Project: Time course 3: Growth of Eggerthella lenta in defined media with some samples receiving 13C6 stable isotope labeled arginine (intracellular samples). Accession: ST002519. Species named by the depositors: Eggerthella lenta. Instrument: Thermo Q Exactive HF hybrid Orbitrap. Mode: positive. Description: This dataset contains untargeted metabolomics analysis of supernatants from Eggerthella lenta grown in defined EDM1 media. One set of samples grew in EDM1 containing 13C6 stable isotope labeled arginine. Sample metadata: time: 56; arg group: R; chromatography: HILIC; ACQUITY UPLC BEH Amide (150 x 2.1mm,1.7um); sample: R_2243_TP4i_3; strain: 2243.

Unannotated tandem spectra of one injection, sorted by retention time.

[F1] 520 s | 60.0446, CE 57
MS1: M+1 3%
60.045; 100
60.056; 14
60.081; 1

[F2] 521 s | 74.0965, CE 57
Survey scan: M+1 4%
56.050; 1
74.097; 100

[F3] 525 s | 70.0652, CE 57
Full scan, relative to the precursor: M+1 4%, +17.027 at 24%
68.050; 2
70.065; 100

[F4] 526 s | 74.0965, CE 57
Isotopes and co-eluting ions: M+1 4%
56.050; 1
74.097; 100

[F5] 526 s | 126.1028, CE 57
79.424; 72
84.959; 93
100.435; 86
101.742; 100
111.287; 87

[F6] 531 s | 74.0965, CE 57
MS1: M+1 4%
56.050; 1
74.097; 100

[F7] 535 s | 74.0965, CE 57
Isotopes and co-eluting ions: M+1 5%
56.050; 1
74.097; 100

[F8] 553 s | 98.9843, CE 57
98.984; 100
99.092; 1

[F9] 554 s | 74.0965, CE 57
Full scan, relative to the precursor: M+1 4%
56.050; 2
74.097; 100

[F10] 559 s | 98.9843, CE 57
98.984; 100
99.056; 1
99.092; 1

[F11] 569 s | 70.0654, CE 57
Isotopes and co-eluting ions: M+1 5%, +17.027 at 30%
68.050; 2
70.065; 100

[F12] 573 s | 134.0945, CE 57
70.065; 37
71.069; 100
116.091; 3
117.074; 22

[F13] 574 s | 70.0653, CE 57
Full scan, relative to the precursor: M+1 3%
68.050; 2
70.065; 100

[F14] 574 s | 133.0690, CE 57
70.065; 100
116.071; 18

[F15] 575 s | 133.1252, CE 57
70.065; 100
116.071; 18

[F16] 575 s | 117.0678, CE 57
70.065; 28
71.069; 100

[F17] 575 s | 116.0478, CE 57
70.065; 100

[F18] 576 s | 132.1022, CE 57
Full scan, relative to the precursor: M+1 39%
70.065; 100
86.097; 10
116.071; 19

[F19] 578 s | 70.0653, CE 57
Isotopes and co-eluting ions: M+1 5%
68.050; 2
70.065; 100

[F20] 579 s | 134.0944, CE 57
70.065; 38
71.069; 100
117.074; 27

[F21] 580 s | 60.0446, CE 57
59.890; 1
60.045; 100
60.056; 22
60.081; 3

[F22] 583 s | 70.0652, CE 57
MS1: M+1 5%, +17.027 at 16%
68.050; 2
70.065; 100

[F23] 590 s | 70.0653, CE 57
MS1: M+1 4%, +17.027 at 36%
68.050; 2
70.065; 100

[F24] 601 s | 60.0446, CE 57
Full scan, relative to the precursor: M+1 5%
60.045; 100
60.056; 16
60.081; 4

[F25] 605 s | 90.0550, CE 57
72.081; 100
90.055; 48

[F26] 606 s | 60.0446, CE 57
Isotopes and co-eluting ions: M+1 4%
50.733; 1
60.045; 100

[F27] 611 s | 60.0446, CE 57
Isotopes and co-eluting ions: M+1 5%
53.973; 1
60.045; 100

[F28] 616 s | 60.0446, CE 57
60.045; 100
60.056; 13
60.081; 3

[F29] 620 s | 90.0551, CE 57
72.081; 100
90.055; 45

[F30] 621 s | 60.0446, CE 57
60.045; 100
60.056; 13
60.081; 5

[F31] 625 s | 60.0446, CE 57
60.045; 100
60.056; 15
60.081; 3

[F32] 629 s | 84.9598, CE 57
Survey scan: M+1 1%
56.965; 100
68.050; 4
71.952; 60
84.960; 77

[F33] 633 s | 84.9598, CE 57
56.965; 100
71.952; 56
84.960; 83

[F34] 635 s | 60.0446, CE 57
60.045; 100
60.056; 14
60.081; 5

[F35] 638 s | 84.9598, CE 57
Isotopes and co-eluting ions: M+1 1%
56.050; 3
56.965; 100
68.050; 4
71.952; 58
84.960; 79

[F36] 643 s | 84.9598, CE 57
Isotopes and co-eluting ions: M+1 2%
56.965; 100
71.952; 64
84.960; 79

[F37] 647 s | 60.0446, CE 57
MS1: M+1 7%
60.045; 100
60.081; 6

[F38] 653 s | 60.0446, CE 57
60.045; 100
60.081; 5

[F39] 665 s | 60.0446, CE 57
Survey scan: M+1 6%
60.045; 100
60.081; 5

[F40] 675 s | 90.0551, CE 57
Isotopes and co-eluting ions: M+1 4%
72.081; 100

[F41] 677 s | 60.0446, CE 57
60.045; 100
60.081; 8

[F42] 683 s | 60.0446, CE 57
60.045; 100
60.081; 8

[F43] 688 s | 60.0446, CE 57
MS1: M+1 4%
60.045; 100
60.081; 5

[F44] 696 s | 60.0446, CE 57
60.045; 100
60.081; 8

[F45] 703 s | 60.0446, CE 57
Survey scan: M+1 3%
60.045; 100
60.081; 9

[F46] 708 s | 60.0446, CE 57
60.045; 100
60.081; 8

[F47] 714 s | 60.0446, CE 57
60.045; 100
60.081; 7

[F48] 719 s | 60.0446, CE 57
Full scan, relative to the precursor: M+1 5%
60.045; 100
60.081; 5
